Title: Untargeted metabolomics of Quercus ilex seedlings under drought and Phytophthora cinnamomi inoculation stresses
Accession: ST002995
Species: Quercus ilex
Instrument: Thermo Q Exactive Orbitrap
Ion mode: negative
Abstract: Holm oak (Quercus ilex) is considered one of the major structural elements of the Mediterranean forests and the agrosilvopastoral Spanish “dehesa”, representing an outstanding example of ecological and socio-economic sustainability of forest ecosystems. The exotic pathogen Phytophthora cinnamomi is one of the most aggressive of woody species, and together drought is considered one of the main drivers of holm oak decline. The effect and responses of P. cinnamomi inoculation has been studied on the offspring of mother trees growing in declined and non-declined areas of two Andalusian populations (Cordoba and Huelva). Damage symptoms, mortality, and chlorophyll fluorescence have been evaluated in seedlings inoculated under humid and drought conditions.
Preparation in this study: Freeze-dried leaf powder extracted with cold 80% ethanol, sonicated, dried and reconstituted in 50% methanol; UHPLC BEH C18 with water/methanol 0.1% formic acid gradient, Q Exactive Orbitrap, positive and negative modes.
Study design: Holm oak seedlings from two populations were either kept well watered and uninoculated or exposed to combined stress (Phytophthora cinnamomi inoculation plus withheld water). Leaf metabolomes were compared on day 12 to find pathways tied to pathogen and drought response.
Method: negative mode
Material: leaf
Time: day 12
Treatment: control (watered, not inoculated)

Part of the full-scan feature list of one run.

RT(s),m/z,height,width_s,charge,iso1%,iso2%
269,493.1539,1.6e6,3,1,22,-
269,599.1154,1.0e6,2,1,30,-
269,415.1375,9.4e5,2,1,18,32
270,125.0242,1.9e6,31,-,-,-
270,409.1714,1.6e6,4,1,21,-
270,576.1267,5.2e6,3,2,63,-
270,323.1344,9.9e5,3,1,19,-
270,100.9335,3.2e6,2,-,-,-
270,112.9815,1.9e6,10,-,-,-
270,453.1614,1.2e6,2,1,22,-
271,319.0820,6.7e6,2,1,16,-
271,113.9887,6.5e6,8,-,-,-
271,153.0192,4.1e6,88,1,8,-
271,337.0927,2.8e6,2,1,17,-
271,241.1081,2.8e6,2,1,14,-
271,499.0649,1.7e6,2,1,22,-
271,459.1508,1.5e6,3,1,30,-
271,437.0728,1.4e6,2,1,21,-
271,436.0879,1.3e6,3,1,15,-
271,433.0751,1.2e6,3,1,22,10
271,471.1508,1.0e6,3,1,29,-
271,439.1607,9.1e5,4,1,24,-
271,439.1220,5.9e6,3,1,20,-
271,100.9335,4.5e6,3,-,-,-
271,393.1765,3.4e6,3,-,-,-
271,363.1029,9.9e5,2,1,19,-
271,487.2185,9.4e5,2,1,27,-
271,663.0623,8.6e5,3,2,63,-
272,587.1979,4.2e6,3,1,31,-
272,423.1060,3.2e6,3,1,21,-
272,593.1299,1.7e6,2,1,31,-
272,609.1799,1.1e6,3,1,30,-
272,571.2030,3.7e6,3,1,31,8
272,541.2134,2.4e6,3,1,23,-
272,619.2605,2.3e6,2,1,30,-
272,639.1692,2.2e6,3,1,24,-
272,553.2135,1.7e6,3,1,31,-
272,835.3244,1.6e6,2,1,37,11
272,617.2083,1.2e6,2,1,29,-
272,361.1501,1.1e6,5,-,-,-
272,391.1010,6.5e6,3,1,14,3
272,407.1169,5.9e6,3,1,16,3
272,215.0349,4.0e6,3,1,16,-
272,323.0326,3.5e6,3,1,16,38
272,587.2553,3.1e6,2,1,34,-
272,217.0504,2.2e6,3,1,14,-
272,407.1557,2.0e6,3,-,-,-
272,429.1033,1.7e6,3,1,22,-
272,393.0494,1.4e6,2,1,19,-
272,551.0389,1.3e6,3,2,51,-
272,409.1501,1.2e6,3,1,23,-
272,361.1121,5.0e6,3,1,13,-
272,327.0719,4.6e6,3,1,18,-
273,168.9893,1.1e6,4,-,-,-
273,413.0830,1.0e6,3,-,-,-
273,437.0257,9.6e5,3,1,22,26
273,387.1297,2.6e6,3,1,17,-
273,473.1663,1.5e6,3,1,21,-
273,419.1558,1.4e6,3,1,21,17
273,519.1715,1.1e6,3,1,24,38
274,477.0674,3.1e6,4,1,25,-
274,583.1640,1.2e6,3,1,27,-
274,485.1875,1.2e6,3,1,26,-
274,599.1800,1.1e6,3,1,29,-
274,377.1240,1.2e6,2,1,22,-
274,385.1139,8.2e6,3,1,19,3
274,503.1771,2.9e6,3,1,27,-
274,112.9814,2.1e6,7,-,-,-
274,325.0482,1.8e6,3,1,16,36
274,391.1609,1.1e6,6,-,-,-
275,335.0771,6.9e6,3,1,16,3
275,387.0486,4.4e6,3,1,20,4
275,357.0590,3.6e6,3,1,17,-
275,287.0560,1.4e6,3,1,17,-
275,611.0675,9.5e5,3,2,73,-
275,469.1504,8.4e5,2,1,34,-
275,501.1767,1.4e6,5,-,-,-
275,461.1432,1.1e6,3,1,19,-
275,535.0857,1.1e6,3,1,20,-
276,447.1507,2.6e6,3,1,21,-
276,411.1871,2.5e6,3,1,20,-
276,227.0924,1.8e6,3,1,11,-
276,639.1693,1.3e6,3,1,32,-
276,431.1535,9.7e5,3,1,20,-
276,587.1979,2.5e6,3,1,28,6
276,112.9822,2.1e6,8,-,-,-
276,429.1400,1.6e6,3,1,20,-
276,477.1606,1.4e6,4,1,24,-
276,435.0931,1.3e6,3,1,30,-
276,609.1806,9.5e5,3,1,37,-
276,159.0662,9.4e5,3,-,-,-
276,431.1193,4.3e6,3,1,21,-
276,499.1608,9.8e5,4,1,27,-
277,343.1395,1.3e6,3,1,21,-
277,395.1921,1.0e6,3,1,19,-
277,100.9335,3.5e6,4,-,-,-
277,455.1172,1.0e6,3,1,18,-
277,341.1239,3.5e6,3,1,17,-
277,511.2028,3.0e6,3,1,27,-
277,323.0326,1.5e6,3,1,18,34
